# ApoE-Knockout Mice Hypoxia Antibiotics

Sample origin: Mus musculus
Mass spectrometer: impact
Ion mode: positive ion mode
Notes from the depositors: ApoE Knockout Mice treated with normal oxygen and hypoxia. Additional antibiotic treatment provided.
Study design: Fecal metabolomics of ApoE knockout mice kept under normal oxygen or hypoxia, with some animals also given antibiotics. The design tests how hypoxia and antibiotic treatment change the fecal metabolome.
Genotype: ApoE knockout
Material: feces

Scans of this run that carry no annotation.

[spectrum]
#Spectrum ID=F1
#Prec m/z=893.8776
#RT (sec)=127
Ion m/z | int
126.0210 | 22.1
209.1352 | 8.0
243.0888 | 39.9
299.1408 | 15.8
333.2232 | 7.9
351.2284 | 7.7
355.2654 | 7.9
381.1078 | 7.2
450.2670 | 13.8
462.2678 | 33.9
463.2666 | 11.9
476.2480 | 7.4
480.2081 | 7.5
480.2770 | 100.0
481.2797 | 23.8
494.2567 | 12.9
512.2632 | 7.9
516.3009 | 7.2

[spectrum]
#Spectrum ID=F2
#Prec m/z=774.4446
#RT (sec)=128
Ion m/z | int
126.0217 | 45.4
159.1165 | 4.9
161.1326 | 5.0
208.0639 | 5.8
319.2416 | 6.5
337.2526 | 26.6
338.2558 | 6.6
355.2625 | 18.3
356.2647 | 4.6
450.2659 | 3.3
462.2664 | 54.7
463.2694 | 16.0
464.2671 | 4.5
480.2772 | 100.0
481.2804 | 31.4
482.2773 | 8.1
498.2859 | 10.5
499.2906 | 3.7

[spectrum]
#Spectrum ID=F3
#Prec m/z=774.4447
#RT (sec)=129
Ion m/z | int
126.0221 | 50.7
159.1166 | 4.6
161.1328 | 5.5
173.1324 | 4.3
208.0649 | 4.8
319.2407 | 7.3
337.2515 | 24.6
338.2560 | 7.3
355.2629 | 22.7
356.2642 | 4.8
450.2657 | 4.1
462.2662 | 51.2
463.2688 | 19.8
464.2685 | 5.6
480.2766 | 100.0
481.2791 | 28.0
482.2772 | 10.5
498.2864 | 11.3

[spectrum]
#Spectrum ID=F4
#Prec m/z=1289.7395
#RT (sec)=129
Ion m/z | int
126.0217 | 10.6
337.2512 | 3.7
355.2651 | 3.6
450.2683 | 2.7
462.2662 | 27.3
463.2678 | 9.1
464.2687 | 3.1
480.2771 | 100.0
481.2807 | 34.9
482.2764 | 9.8
498.2870 | 27.6
499.2883 | 9.7
500.2896 | 2.1
516.2951 | 7.1
517.3020 | 4.4
1031.5896 | 15.6
1032.5918 | 12.6
1033.5936 | 3.9

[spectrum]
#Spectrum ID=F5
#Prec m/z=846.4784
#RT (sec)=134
Ion m/z | int
208.0654 | 4.9
209.1307 | 4.3
227.1443 | 5.4
267.1744 | 9.5
285.1851 | 3.8
313.1804 | 4.9
319.2410 | 7.3
331.1895 | 7.8
332.1891 | 3.9
337.2522 | 28.8
338.2547 | 6.5
352.1542 | 3.2
462.2662 | 100.0
463.2683 | 29.1
464.2700 | 11.3
480.2763 | 36.2
481.2784 | 11.6
498.2878 | 12.3

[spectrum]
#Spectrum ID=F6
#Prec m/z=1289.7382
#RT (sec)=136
Ion m/z | int
337.2519 | 15.8
338.2590 | 5.1
462.2661 | 100.0
463.2714 | 24.1
464.2672 | 8.5
480.2760 | 58.9
481.2350 | 6.0
481.2823 | 24.7
482.2751 | 6.9
498.2891 | 62.7
499.2895 | 22.5
500.2899 | 6.6
516.2972 | 27.6
517.3018 | 8.5
538.2793 | 5.9
1031.5894 | 29.9
1032.5898 | 25.9
1033.5891 | 7.0

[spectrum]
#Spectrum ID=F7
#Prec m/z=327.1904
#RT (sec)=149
Ion m/z | int
84.0444 | 7.5
85.0270 | 100.0
97.0272 | 10.4
114.0411 | 7.3
116.0693 | 12.9
119.0828 | 8.7
139.0645 | 9.1
143.0910 | 8.1
144.1005 | 21.0
149.0638 | 12.7
149.1354 | 12.7
175.1095 | 7.7
192.1124 | 7.9
201.1279 | 9.4
237.1583 | 16.6
238.1793 | 9.1
269.1739 | 29.5
270.1762 | 10.8

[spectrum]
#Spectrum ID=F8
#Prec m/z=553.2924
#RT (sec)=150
Ion m/z | int
85.0291 | 33.9
105.0692 | 25.7
119.0843 | 17.2
122.0287 | 16.7
131.0862 | 14.4
144.1011 | 18.1
145.1027 | 30.7
159.1171 | 32.1
173.1375 | 18.1
184.0748 | 14.9
187.1171 | 15.1
187.1512 | 24.4
201.1669 | 23.7
274.1086 | 22.8
275.1146 | 16.9
331.1902 | 33.2
502.2998 | 16.2
553.2919 | 100.0

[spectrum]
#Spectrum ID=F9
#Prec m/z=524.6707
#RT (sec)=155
Ion m/z | int
106.0650 | 38.8
114.0359 | 31.4
160.0434 | 100.0
161.0484 | 9.3
162.0415 | 9.0
165.0909 | 15.3
173.0713 | 16.3
184.0737 | 8.3
191.0834 | 15.0
201.0667 | 19.7
208.1080 | 9.9
213.0658 | 15.6
241.0621 | 7.6
251.1198 | 7.3
259.0708 | 39.3
287.0855 | 9.2
333.0901 | 46.8
334.0906 | 9.7

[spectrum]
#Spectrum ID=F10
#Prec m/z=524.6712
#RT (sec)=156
Ion m/z | int
106.0645 | 39.5
114.0368 | 34.6
146.0610 | 8.9
160.0429 | 100.0
163.0867 | 9.1
173.0721 | 21.4
191.0825 | 16.4
200.0387 | 6.9
201.0665 | 25.0
202.0690 | 8.7
208.1091 | 7.9
213.0647 | 12.6
217.0653 | 11.9
241.0603 | 7.5
259.0716 | 30.3
287.0859 | 8.0
333.0904 | 42.9
334.0948 | 7.0

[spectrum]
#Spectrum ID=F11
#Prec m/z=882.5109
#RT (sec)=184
Ion m/z | int
104.1065 | 19.1
105.1102 | 1.4
184.0743 | 48.3
185.0768 | 2.8
258.1122 | 2.1
285.2408 | 1.8
437.1960 | 1.4
450.2978 | 9.5
451.2995 | 1.6
468.3079 | 100.0
469.3110 | 21.9
470.3129 | 3.6

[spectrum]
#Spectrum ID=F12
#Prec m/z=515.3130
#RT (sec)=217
Ion m/z | int
86.0949 | 3.2
104.1066 | 40.0
146.9819 | 24.1
164.9930 | 2.4
176.9943 | 2.0
184.0738 | 6.3
216.9787 | 5.5
240.0978 | 1.9
313.2729 | 28.9
314.2771 | 3.3
415.2203 | 4.1
459.2471 | 100.0
460.2512 | 11.9
478.2598 | 2.4
478.3302 | 7.4
479.3306 | 2.3
485.7729 | 1.6
515.3102 | 2.1

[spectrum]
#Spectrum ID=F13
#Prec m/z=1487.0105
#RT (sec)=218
Ion m/z | int
104.1068 | 10.3
184.0741 | 11.4
478.3295 | 4.4
479.3293 | 1.0
496.3405 | 100.0
497.3430 | 27.0
498.3459 | 4.5
510.3560 | 1.8
599.4390 | 3.8
991.6714 | 44.1
992.6763 | 27.1
993.6786 | 7.3
994.6804 | 1.6
1487.0055 | 1.1

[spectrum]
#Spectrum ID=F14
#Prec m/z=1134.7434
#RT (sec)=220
Ion m/z | int
104.1065 | 14.2
184.0739 | 27.3
185.0766 | 1.9
186.0797 | 1.1
258.1083 | 1.3
459.2431 | 1.1
478.3287 | 7.3
479.3329 | 2.3
496.3397 | 100.0
497.3431 | 32.7
498.3464 | 5.3
518.3204 | 2.6

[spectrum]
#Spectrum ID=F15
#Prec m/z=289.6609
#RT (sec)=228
Ion m/z | int
86.0992 | 11.2
104.1073 | 49.7
105.1124 | 13.5
112.9905 | 16.4
125.0014 | 21.6
149.0098 | 16.6
162.9457 | 20.3
167.0249 | 14.8
180.9594 | 17.4
184.0732 | 100.0
190.9617 | 39.6
192.9578 | 22.1
198.9691 | 18.3
210.9683 | 19.8
214.9449 | 17.2
216.9779 | 37.1
228.9783 | 16.6
258.0352 | 11.4

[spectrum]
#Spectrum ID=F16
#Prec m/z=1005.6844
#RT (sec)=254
Ion m/z | int
104.1078 | 4.2
109.0997 | 2.5
184.0738 | 100.0
185.0777 | 8.3
258.0947 | 2.7
341.3066 | 4.8
342.3126 | 2.5
465.2313 | 3.3
482.3062 | 2.7
487.2794 | 4.5
506.3618 | 5.5
522.3564 | 3.6
524.3695 | 40.0
525.3730 | 17.5
526.2868 | 7.3
526.3745 | 3.9
527.2783 | 2.9
546.3472 | 4.5

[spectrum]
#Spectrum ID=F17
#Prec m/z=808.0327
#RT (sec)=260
Ion m/z | int
104.1064 | 65.4
106.1127 | 6.3
146.9816 | 16.3
184.0748 | 24.6
240.0952 | 5.0
341.3032 | 7.5
487.2801 | 100.0
488.2798 | 29.4
489.2904 | 11.4
543.3384 | 6.5
543.8463 | 8.5
546.3515 | 83.8
547.3553 | 30.8
548.3510 | 6.2
623.5024 | 6.0
805.0003 | 5.7
805.5137 | 5.9
806.0145 | 8.6

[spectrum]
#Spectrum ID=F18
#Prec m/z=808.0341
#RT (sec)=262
Ion m/z | int
104.1060 | 55.2
146.9837 | 10.5
184.0721 | 25.1
299.2082 | 3.8
341.3074 | 8.3
342.3031 | 4.3
487.2793 | 100.0
488.2808 | 33.9
489.2858 | 6.9
506.2925 | 4.6
543.3411 | 10.6
543.8430 | 5.1
546.3505 | 95.5
547.3580 | 30.4
548.3548 | 3.9
805.0209 | 4.3
805.5421 | 4.0
806.0320 | 5.2

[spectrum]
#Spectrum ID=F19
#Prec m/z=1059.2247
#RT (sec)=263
Ion m/z | int
104.1070 | 46.4
105.0588 | 9.3
105.1078 | 15.5
184.0742 | 14.1
341.3046 | 11.9
487.2802 | 31.7
488.2794 | 16.0
506.3493 | 12.4
524.3718 | 85.9
525.3723 | 9.3
526.3809 | 17.1
546.3541 | 100.0
547.3572 | 13.8
548.3557 | 14.8
754.5207 | 9.8
782.5785 | 8.8
1047.7206 | 11.7
1048.7341 | 9.8

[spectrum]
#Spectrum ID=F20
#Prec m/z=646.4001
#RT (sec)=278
Ion m/z | int
165.0911 | 4.4
166.0966 | 2.0
181.0117 | 3.2
187.0734 | 1.3
199.0230 | 11.1
200.0261 | 1.3
217.0269 | 1.4
451.3563 | 1.2
468.3563 | 2.6
469.0457 | 1.1
469.3648 | 100.0
469.4883 | 1.0
470.3681 | 30.2
471.3719 | 6.1
627.3865 | 2.5
628.3885 | 1.4
646.3961 | 6.7

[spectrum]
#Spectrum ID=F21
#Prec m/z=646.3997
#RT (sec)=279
Ion m/z | int
163.0014 | 2.9
165.0919 | 4.1
166.0943 | 2.4
181.0089 | 1.7
182.0193 | 1.1
199.0229 | 19.1
200.0208 | 1.0
452.3571 | 1.3
468.3595 | 2.1
469.3642 | 100.0
470.2516 | 1.0
470.3683 | 35.8
471.3701 | 7.5
472.3723 | 1.8
627.3826 | 1.8
628.3842 | 1.1
643.9951 | 1.1
646.3917 | 6.2

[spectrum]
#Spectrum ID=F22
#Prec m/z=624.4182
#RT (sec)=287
Ion m/z | int
125.9898 | 1.5
165.0918 | 34.1
166.0945 | 4.0
287.9510 | 1.3
290.9294 | 1.5
331.9539 | 1.9
351.9618 | 2.0
393.9704 | 3.5
413.9785 | 3.0
415.9719 | 2.3
455.9877 | 2.4
457.9839 | 1.3
475.9957 | 3.7
477.9888 | 5.3
540.0074 | 13.9
541.0078 | 2.6
558.0168 | 4.9
622.0287 | 100.0

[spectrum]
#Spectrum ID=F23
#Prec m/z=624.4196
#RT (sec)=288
Ion m/z | int
165.0911 | 40.7
166.0947 | 3.8
289.9456 | 2.4
309.9486 | 1.7
331.9555 | 3.1
351.9617 | 1.9
353.9569 | 1.6
393.9712 | 4.9
413.9764 | 3.3
415.9732 | 2.3
455.9892 | 3.4
475.9956 | 5.8
477.9881 | 6.2
540.0067 | 17.6
541.0095 | 2.0
558.0174 | 4.9
559.0201 | 2.9
622.0289 | 100.0

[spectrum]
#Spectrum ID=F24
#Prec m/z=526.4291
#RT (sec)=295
Ion m/z | int
104.1064 | 6.7
125.0027 | 14.8
133.0909 | 7.8
142.9379 | 9.3
163.0130 | 8.8
177.1166 | 8.0
184.0741 | 100.0
186.0796 | 7.5
215.0986 | 9.3
224.2119 | 8.6
258.1092 | 8.3
327.2050 | 10.1
341.3034 | 18.4
401.2605 | 9.6
463.2157 | 10.6
506.3568 | 14.0
524.3149 | 12.4
524.3639 | 13.5

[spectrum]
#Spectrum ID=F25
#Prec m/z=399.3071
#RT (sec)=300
Ion m/z | int
85.0222 | 4.9
133.9743 | 8.8
134.0614 | 5.2
165.1019 | 6.0
183.1163 | 4.7
184.0717 | 3.9
217.1067 | 9.1
257.0863 | 4.7
311.2908 | 6.0
321.2140 | 3.6
339.2258 | 10.3
340.2115 | 5.8
343.2167 | 5.2
357.2314 | 5.5
378.0161 | 4.7
399.3070 | 100.0

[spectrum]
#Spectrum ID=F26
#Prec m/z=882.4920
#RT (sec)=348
Ion m/z | int
102.0838 | 12.8
104.1091 | 8.6
144.0089 | 6.8
147.1099 | 7.8
204.0836 | 8.8
239.2271 | 7.8
281.9688 | 7.2
283.0150 | 7.8
284.9957 | 9.2
305.9274 | 8.6
305.9805 | 100.0
306.9838 | 20.0
445.0356 | 6.8
528.1489 | 7.0
601.5028 | 7.2
603.5292 | 12.0
605.5535 | 8.8
882.4861 | 19.4

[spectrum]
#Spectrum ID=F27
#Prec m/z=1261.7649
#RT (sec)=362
Ion m/z | int
126.0530 | 3.8
138.0552 | 5.8
144.0659 | 8.8
168.0664 | 7.4
169.0593 | 2.2
184.0704 | 3.1
186.0781 | 31.4
187.0807 | 2.8
204.0873 | 66.6
205.0894 | 8.6
282.2696 | 2.4
366.1399 | 100.0
367.1414 | 13.8
368.1333 | 3.0
555.5011 | 2.8
572.5189 | 8.9
573.5245 | 3.0
782.5627 | 4.5

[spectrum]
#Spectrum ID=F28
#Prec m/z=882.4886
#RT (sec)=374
Ion m/z | int
109.1019 | 4.7
134.1077 | 4.4
206.0543 | 4.4
222.8931 | 4.7
262.9338 | 6.0
264.9178 | 6.5
283.0140 | 8.4
288.9842 | 4.5
305.9310 | 5.9
305.9814 | 100.0
306.9860 | 10.7
314.2812 | 5.9
323.0186 | 4.5
323.9534 | 4.8
780.5498 | 4.7
782.5590 | 5.5
880.4657 | 9.1
882.4919 | 26.3

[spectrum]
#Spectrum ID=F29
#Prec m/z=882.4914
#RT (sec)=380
Ion m/z | int
105.1079 | 5.6
165.0955 | 5.9
184.0759 | 8.9
283.0188 | 7.9
289.9903 | 4.7
303.9824 | 6.4
305.9807 | 100.0
306.9825 | 24.2
549.8077 | 4.6
571.4680 | 4.4
601.2125 | 5.6
604.5380 | 4.9
605.5511 | 6.5
606.5341 | 5.4
626.1631 | 4.4
811.5891 | 4.7
880.4808 | 13.0
882.4929 | 20.8

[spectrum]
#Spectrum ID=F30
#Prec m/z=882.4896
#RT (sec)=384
Ion m/z | int
102.0959 | 7.6
104.1078 | 5.9
146.9839 | 8.3
184.0720 | 7.6
185.1349 | 4.8
284.9979 | 8.9
303.9875 | 6.4
304.9989 | 6.7
305.9817 | 100.0
306.9865 | 33.0
323.0363 | 4.7
417.0131 | 4.7
513.2225 | 4.7
540.2723 | 5.0
605.5508 | 7.1
879.5733 | 7.3
880.4766 | 11.7
882.4896 | 19.4

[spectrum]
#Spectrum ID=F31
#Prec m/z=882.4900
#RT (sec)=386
Ion m/z | int
97.0999 | 7.1
104.1046 | 11.0
111.0764 | 6.1
172.1196 | 5.4
184.0750 | 6.6
186.0736 | 5.8
247.2367 | 5.5
305.9799 | 100.0
306.9823 | 15.0
307.9784 | 8.0
322.0051 | 6.8
577.5148 | 6.0
578.5235 | 7.7
738.4821 | 5.4
810.6042 | 7.4
811.5916 | 5.5
880.4800 | 16.5
882.4861 | 31.5

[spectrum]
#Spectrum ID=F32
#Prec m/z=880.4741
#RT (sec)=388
Ion m/z | int
146.9824 | 8.1
163.1428 | 6.5
184.0765 | 16.4
268.0035 | 10.6
283.9990 | 12.2
284.9987 | 16.3
285.9982 | 6.8
303.9844 | 10.1
305.9797 | 100.0
306.9839 | 23.9
307.9843 | 8.4
518.2290 | 6.2
526.2657 | 6.3
575.5168 | 13.3
578.5231 | 6.5
783.5585 | 8.2
845.5872 | 7.7
880.4755 | 10.4

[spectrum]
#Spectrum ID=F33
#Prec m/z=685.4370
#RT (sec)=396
Ion m/z | int
89.0481 | 8.1
109.0666 | 7.4
133.0833 | 10.0
169.1880 | 7.6
178.1148 | 7.8
184.0762 | 14.2
223.0865 | 9.8
282.2738 | 6.6
283.1711 | 8.8
284.2881 | 8.1
300.2944 | 6.6
301.3120 | 11.3
419.2310 | 9.1
497.2797 | 11.0
553.3412 | 10.0
664.6196 | 11.5
665.0389 | 8.3
685.4373 | 100.0

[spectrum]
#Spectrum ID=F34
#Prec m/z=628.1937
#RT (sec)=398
Ion m/z | int
167.0544 | 19.1
223.0641 | 66.7
224.0650 | 12.8
225.0443 | 53.5
267.0006 | 15.4
281.0519 | 12.6
285.0103 | 35.0
286.0099 | 13.7
299.0627 | 60.5
300.0669 | 16.4
303.0192 | 21.2
355.0694 | 100.0
356.0699 | 25.0
357.0672 | 19.9
359.0286 | 29.8
360.0288 | 12.8
371.0994 | 25.5
373.0814 | 10.9

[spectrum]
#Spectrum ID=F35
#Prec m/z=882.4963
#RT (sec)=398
Ion m/z | int
102.0904 | 5.5
146.9825 | 6.4
195.0791 | 5.7
200.1205 | 5.4
244.9127 | 5.1
283.0227 | 10.4
283.9987 | 9.4
284.9974 | 6.6
289.9816 | 8.4
303.9863 | 5.7
305.9820 | 100.0
306.9755 | 17.6
307.9826 | 5.8
308.9802 | 7.2
419.3020 | 6.4
677.3688 | 5.4
880.4832 | 10.4
882.4922 | 23.0

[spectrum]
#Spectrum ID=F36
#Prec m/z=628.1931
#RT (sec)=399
Ion m/z | int
167.0583 | 23.5
223.0636 | 50.0
224.0629 | 13.9
225.0435 | 52.7
267.0015 | 35.0
268.9790 | 15.8
281.0492 | 17.0
285.0088 | 65.3
286.0114 | 20.7
299.0621 | 55.9
300.0626 | 15.9
303.0202 | 26.4
341.0162 | 18.4
355.0697 | 100.0
356.0727 | 32.4
357.0713 | 14.0
359.0285 | 39.8
371.1068 | 19.2

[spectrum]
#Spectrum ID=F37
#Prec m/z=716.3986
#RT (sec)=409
Ion m/z | int
111.0439 | 7.1
119.0847 | 100.0
120.0883 | 9.0
129.0573 | 6.2
133.0641 | 16.8
171.0151 | 7.8
184.0743 | 15.7
199.1136 | 5.7
237.0961 | 8.5
253.1267 | 5.8
263.1170 | 8.2
270.1235 | 4.9
285.1693 | 5.1
286.1740 | 5.0
303.1827 | 16.8
304.1814 | 6.0
397.2011 | 4.8
700.3751 | 5.9

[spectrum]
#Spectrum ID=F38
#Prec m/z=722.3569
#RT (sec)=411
Ion m/z | int
117.0912 | 8.3
125.0030 | 7.8
161.0942 | 8.2
161.1223 | 7.4
184.0368 | 9.1
184.0749 | 100.0
185.0772 | 14.6
198.0274 | 6.4
255.1554 | 6.8
299.1638 | 6.8
361.2810 | 7.6
433.2145 | 6.4
447.2909 | 6.4
537.3977 | 6.6
685.4219 | 8.7
720.5989 | 9.7
720.6614 | 8.2
722.3576 | 27.4

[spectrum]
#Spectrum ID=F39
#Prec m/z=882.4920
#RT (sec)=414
Ion m/z | int
104.1049 | 10.8
140.1071 | 6.1
146.9814 | 8.2
184.0528 | 7.8
204.0953 | 6.5
268.0005 | 7.2
289.9826 | 8.6
305.9803 | 100.0
306.9825 | 11.7
402.1549 | 6.3
478.3024 | 7.0
494.1360 | 6.5
538.1320 | 6.5
541.1666 | 6.5
577.5253 | 7.8
782.5413 | 6.5
880.4843 | 7.4
882.4841 | 28.0

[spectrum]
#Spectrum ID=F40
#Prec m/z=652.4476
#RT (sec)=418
Ion m/z | int
93.0708 | 2.7
160.0796 | 3.5
162.0991 | 3.5
174.1044 | 5.2
175.0898 | 2.8
178.1252 | 4.8
188.1630 | 3.0
202.1225 | 3.3
218.1166 | 4.8
218.1220 | 4.3
218.1540 | 100.0
219.1570 | 11.0
264.2732 | 4.7
266.3060 | 3.0
282.2834 | 4.3
435.3003 | 55.2
436.3026 | 35.0
437.3044 | 3.8

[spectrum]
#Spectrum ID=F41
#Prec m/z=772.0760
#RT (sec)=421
Ion m/z | int
98.9849 | 4.2
137.0617 | 4.8
146.9814 | 19.3
168.0602 | 4.7
184.0738 | 100.0
185.0757 | 10.6
305.9907 | 4.5
372.2499 | 4.7
489.3269 | 4.3
550.4844 | 4.2
599.4935 | 6.1
600.4998 | 4.8
711.4771 | 4.2
723.4897 | 7.2
724.5014 | 5.4
725.5065 | 4.7
756.5336 | 4.2
760.5838 | 5.8

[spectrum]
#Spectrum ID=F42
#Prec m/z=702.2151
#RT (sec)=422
Ion m/z | int
184.0724 | 55.8
223.0638 | 45.1
225.0425 | 28.1
281.0524 | 26.1
282.0493 | 16.8
285.0093 | 45.1
286.0081 | 22.7
299.0645 | 86.6
300.0578 | 21.8
303.0197 | 30.2
341.0162 | 24.7
355.0712 | 100.0
356.0685 | 38.5
359.0266 | 57.6
360.0251 | 22.4
371.0991 | 38.3
429.0876 | 23.4
430.0884 | 22.2

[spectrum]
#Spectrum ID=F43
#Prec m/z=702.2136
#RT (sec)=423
Ion m/z | int
167.0564 | 22.2
223.0649 | 67.9
224.0644 | 13.2
225.0444 | 27.8
281.0522 | 17.8
285.0108 | 40.1
299.0632 | 80.8
300.0625 | 22.1
341.0172 | 19.4
355.0699 | 100.0
356.0698 | 42.5
357.0683 | 24.4
359.0287 | 62.1
360.0290 | 30.0
361.0285 | 14.4
371.1007 | 24.0
373.0808 | 16.6
429.0876 | 27.5

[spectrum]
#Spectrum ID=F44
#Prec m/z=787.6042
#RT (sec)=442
Ion m/z | int
96.0845 | 5.0
122.1087 | 4.7
146.9780 | 12.6
148.9911 | 5.7
184.0742 | 100.0
185.0773 | 11.0
186.0786 | 4.7
195.1543 | 5.7
216.1399 | 4.7
258.1608 | 4.5
260.2158 | 4.5
461.7849 | 5.5
487.2547 | 4.6
578.5385 | 7.2
600.5005 | 5.6
617.5875 | 4.5
725.4999 | 7.2
785.5469 | 6.6

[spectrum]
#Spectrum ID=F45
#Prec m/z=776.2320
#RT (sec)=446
Ion m/z | int
117.0912 | 15.0
167.0561 | 17.4
184.0748 | 33.8
223.0627 | 27.4
266.9945 | 15.3
281.0486 | 28.0
285.0114 | 24.8
297.0836 | 12.7
299.0652 | 28.5
300.0609 | 15.6
355.0704 | 100.0
356.0728 | 33.8
357.0676 | 16.9
359.0264 | 41.2
361.0280 | 14.8
371.1034 | 26.9
373.0757 | 28.0
429.0887 | 33.0

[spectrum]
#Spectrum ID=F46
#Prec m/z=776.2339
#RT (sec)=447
Ion m/z | int
167.0564 | 33.4
184.0746 | 16.9
223.0655 | 39.8
225.0444 | 24.6
285.0100 | 20.1
297.0836 | 18.0
299.0624 | 58.1
303.0168 | 15.6
341.0175 | 17.7
355.0702 | 100.0
356.0700 | 38.1
357.0692 | 17.8
359.0313 | 40.7
360.0293 | 17.7
361.0268 | 20.0
371.1025 | 26.1
372.1046 | 17.7
429.0904 | 23.8

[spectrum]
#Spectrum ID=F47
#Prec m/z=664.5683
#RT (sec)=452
Ion m/z | int
99.0822 | 9.7
157.1255 | 12.8
252.2682 | 9.3
264.2660 | 10.8
312.3001 | 7.8
334.3127 | 10.4
351.2286 | 8.4
360.3073 | 8.0
384.2721 | 7.8
393.2713 | 7.4
429.3975 | 7.4
432.3815 | 12.8
600.5718 | 24.9
602.5872 | 8.7
650.6570 | 9.5
661.4387 | 9.3
662.4583 | 7.4
664.5666 | 100.0

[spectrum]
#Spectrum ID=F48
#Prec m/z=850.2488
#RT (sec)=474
Ion m/z | int
167.0576 | 23.7
223.0634 | 44.9
225.0446 | 29.1
285.0115 | 38.3
299.0638 | 65.0
300.0595 | 16.9
341.0191 | 16.0
355.0693 | 100.0
356.0720 | 35.2
357.0689 | 23.2
359.0298 | 56.1
360.0286 | 20.6
371.1010 | 39.9
372.1020 | 16.2
373.0807 | 25.1
429.0848 | 23.0
430.0879 | 24.0
782.5696 | 15.2

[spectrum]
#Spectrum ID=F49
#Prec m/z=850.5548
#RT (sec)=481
Ion m/z | int
146.9829 | 82.4
164.9936 | 16.3
226.9521 | 13.0
504.3471 | 7.0
577.5095 | 13.0
578.5165 | 10.3
597.4854 | 7.8
599.5013 | 36.0
600.5067 | 16.2
721.4762 | 8.2
723.4915 | 65.7
724.4911 | 21.0
725.4941 | 8.8
780.5511 | 12.2
781.5480 | 11.7
782.5645 | 100.0
783.5735 | 61.7
784.5718 | 22.2
